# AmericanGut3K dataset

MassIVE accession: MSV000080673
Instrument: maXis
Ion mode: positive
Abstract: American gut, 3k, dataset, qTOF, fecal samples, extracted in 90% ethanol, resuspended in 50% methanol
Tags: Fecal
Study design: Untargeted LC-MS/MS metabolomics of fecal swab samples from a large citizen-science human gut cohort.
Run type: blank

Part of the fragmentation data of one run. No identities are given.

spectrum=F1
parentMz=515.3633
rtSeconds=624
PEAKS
157.0516 ... 57, 158.9683 ... 69
249.8139 ... 88, 257.2660 ... 95
286.9896 ... 67, 313.1933 ... 62
469.3064 ... 64, 509.0032 ... 60
512.5051 ... 100, 513.5106 ... 88

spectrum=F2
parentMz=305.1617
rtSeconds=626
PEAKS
78.8807 ... 6, 147.1205 ... 4
261.1956 ... 6, 280.8702 ... 8
303.1339 ... 12, 305.1600 ... 100

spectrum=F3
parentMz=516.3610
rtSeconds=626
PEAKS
401.8080 ... 23, 411.2795 ... 14
451.0082 ... 14, 469.3536 ... 22
479.3197 ... 17, 487.3138 ... 15
513.1735 ... 16, 513.2729 ... 15
514.6064 ... 20, 516.3562 ... 100

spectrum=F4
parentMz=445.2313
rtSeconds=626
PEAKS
168.0796 ... 19, 311.2925 ... 24
342.9881 ... 19, 358.9715 ... 26
378.2738 ... 20, 379.0319 ... 19
399.2359 ... 53, 429.1025 ... 21
443.2963 ... 100, 443.3224 ... 93

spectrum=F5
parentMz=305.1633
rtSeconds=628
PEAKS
138.8974 ... 84, 240.2712 ... 75
303.1413 ... 100, 303.3114 ... 50

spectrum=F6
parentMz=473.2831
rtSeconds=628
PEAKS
117.0695 ... 8, 119.0887 ... 4
133.0680 ... 5, 285.3467 ... 6
304.2076 ... 6, 357.2263 ... 4
390.6950 ... 10, 437.9446 ... 5
470.3500 ... 5, 471.3347 ... 100

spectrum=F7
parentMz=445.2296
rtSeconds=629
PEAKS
133.9771 ... 18, 147.1182 ... 15
210.9849 ... 14, 277.1026 ... 14
301.1456 ... 14, 309.1927 ... 17
399.2352 ... 100, 400.2489 ... 28
443.3000 ... 55, 443.3427 ... 28

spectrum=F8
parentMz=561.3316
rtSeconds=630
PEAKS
559.3816 ... 20, 559.5193 ... 100
561.3243 ... 20

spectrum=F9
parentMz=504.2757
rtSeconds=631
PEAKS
87.0403 ... 43, 88.0605 ... 31
225.1516 ... 29, 343.1847 ... 46
366.2843 ... 30, 457.2794 ... 100
485.3725 ... 34, 501.2937 ... 35
501.3516 ... 67, 502.3897 ... 35

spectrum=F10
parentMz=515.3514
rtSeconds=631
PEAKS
90.9759 ... 55, 269.2437 ... 65
283.1733 ... 63, 337.2415 ... 57
362.3455 ... 70, 454.3845 ... 63
469.3173 ... 100, 480.3334 ... 60
512.5232 ... 68, 513.1722 ... 75
